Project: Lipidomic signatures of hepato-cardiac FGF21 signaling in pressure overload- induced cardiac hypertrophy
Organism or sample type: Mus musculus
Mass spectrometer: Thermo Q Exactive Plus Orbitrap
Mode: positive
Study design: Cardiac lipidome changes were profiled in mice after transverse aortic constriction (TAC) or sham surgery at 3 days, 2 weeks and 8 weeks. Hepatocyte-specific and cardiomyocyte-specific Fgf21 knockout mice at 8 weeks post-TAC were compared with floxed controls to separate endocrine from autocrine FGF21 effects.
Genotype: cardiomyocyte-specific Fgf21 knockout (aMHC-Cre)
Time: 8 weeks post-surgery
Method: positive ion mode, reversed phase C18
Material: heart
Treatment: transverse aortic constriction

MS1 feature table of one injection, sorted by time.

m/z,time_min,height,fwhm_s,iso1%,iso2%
396.332,13.18,7.6e5,130,-,-
245.194,13.18,7.0e5,128,-,-
760.694,13.18,6.3e5,7,-,-
793.573,13.21,6.0e5,13,-,-
202.180,13.21,5.6e5,56,-,-
170.137,13.21,5.6e5,65,-,-
178.086,13.21,5.5e5,110,-,-
331.249,13.21,5.5e5,45,-,-
834.601,13.25,6.1e5,13,-,-
388.394,13.25,6.0e5,19,-,-
801.728,13.28,8.1e5,20,-,-
212.148,13.28,6.6e5,157,-,-
244.202,13.28,6.2e5,18,-,-
307.249,13.28,5.7e5,134,-,-
924.648,13.28,5.4e5,18,-,-
304.202,13.28,4.9e5,45,-,-
338.342,13.34,6.9e5,24,-,-
154.142,13.34,6.3e5,237,-,-
158.137,13.34,5.9e5,7,-,-
162.112,13.40,9.9e5,79,-,-
279.182,13.40,6.3e5,24,-,-
220.133,13.46,7.7e5,390,-,-
293.245,13.46,5.7e5,33,-,-
185.201,13.52,5.7e5,11,-,-
269.176,13.55,6.3e5,40,-,-
178.086,13.55,5.2e5,7,-,-
183.157,13.58,6.1e5,33,-,-
642.630,13.61,9.2e5,33,-,-
282.218,13.61,6.6e5,260,-,-
243.186,13.61,6.3e5,58,-,-
252.179,13.61,6.1e5,68,-,-
193.161,13.61,5.6e5,16,-,-
816.720,13.64,7.2e5,11,-,-
224.187,13.64,6.3e5,26,-,-
284.212,13.64,5.6e5,18,-,-
152.126,13.70,6.6e5,89,-,-
173.108,13.73,6.2e5,29,-,-
304.202,13.76,6.4e5,43,-,-
193.097,13.76,5.9e5,33,-,-
664.625,13.82,6.9e5,24,-,-
321.254,13.82,6.8e5,136,-,-
335.244,13.82,6.2e5,60,-,-
268.238,13.82,5.2e5,22,-,-
346.297,13.85,5.4e5,16,-,-
722.528,13.88,8.2e5,47,-,-
242.206,13.88,6.8e5,38,-,-
663.455,13.91,9.9e5,49,-,-
163.087,13.97,6.0e5,7,-,-
157.097,14.01,6.5e5,22,-,-
171.113,14.01,6.0e5,15,-,-
188.165,14.01,5.6e5,15,-,-
257.150,14.01,5.4e5,11,-,-
173.129,14.03,7.6e5,92,-,-
152.144,14.03,6.6e5,285,-,-
279.181,14.03,6.4e5,32,-,-
160.097,14.03,5.8e5,29,-,-
170.137,14.03,5.6e5,13,-,-
259.165,14.10,6.0e5,13,-,-
256.191,14.13,5.6e5,24,-,-
159.113,14.16,7.3e5,29,-,-
243.186,14.21,6.7e5,21,-,-
293.245,14.21,6.6e5,50,-,-
276.226,14.21,5.9e5,16,-,-
297.229,14.21,5.4e5,13,-,-
228.134,14.24,6.6e5,54,-,-
193.161,14.24,6.2e5,39,-,-
242.150,14.24,6.1e5,18,-,-
236.140,14.24,5.8e5,27,-,-
264.182,14.24,5.6e5,13,-,-
224.187,14.31,6.1e5,22,-,-
178.086,14.34,6.5e5,31,-,-
155.154,14.34,6.3e5,65,-,-
255.182,14.37,6.5e5,49,-,-
173.108,14.40,7.4e5,31,-,-
310.224,14.40,6.7e5,65,-,-
284.197,14.40,5.6e5,22,-,-
313.212,14.43,6.4e5,18,-,-
202.180,14.43,6.3e5,25,-,-
257.150,14.43,5.7e5,18,-,-
208.153,14.46,7.7e5,287,-,-
238.199,14.46,7.5e5,50,-,-
269.176,14.46,6.7e5,43,-,-
157.170,14.46,6.7e5,76,-,-
185.201,14.48,8.7e5,74,-,-
161.116,14.48,8.2e5,221,-,-
180.113,14.54,8.6e5,119,-,-
207.169,14.58,9.1e5,188,-,-
280.221,14.58,8.8e5,23,-,-
228.150,14.58,8.7e5,110,-,-
162.092,14.58,8.5e5,390,-,-
284.252,14.58,8.5e5,31,-,-
317.245,14.58,8.5e5,29,-,-
262.155,14.58,8.3e5,139,-,-
282.218,14.58,8.2e5,29,-,-
396.332,14.61,9.6e5,67,-,-
275.187,14.61,9.0e5,131,-,-
187.123,14.61,8.2e5,266,-,-
160.097,14.69,6.4e5,13,-,-
310.213,14.72,6.7e5,22,-,-
213.168,14.78,8.0e5,389,-,-
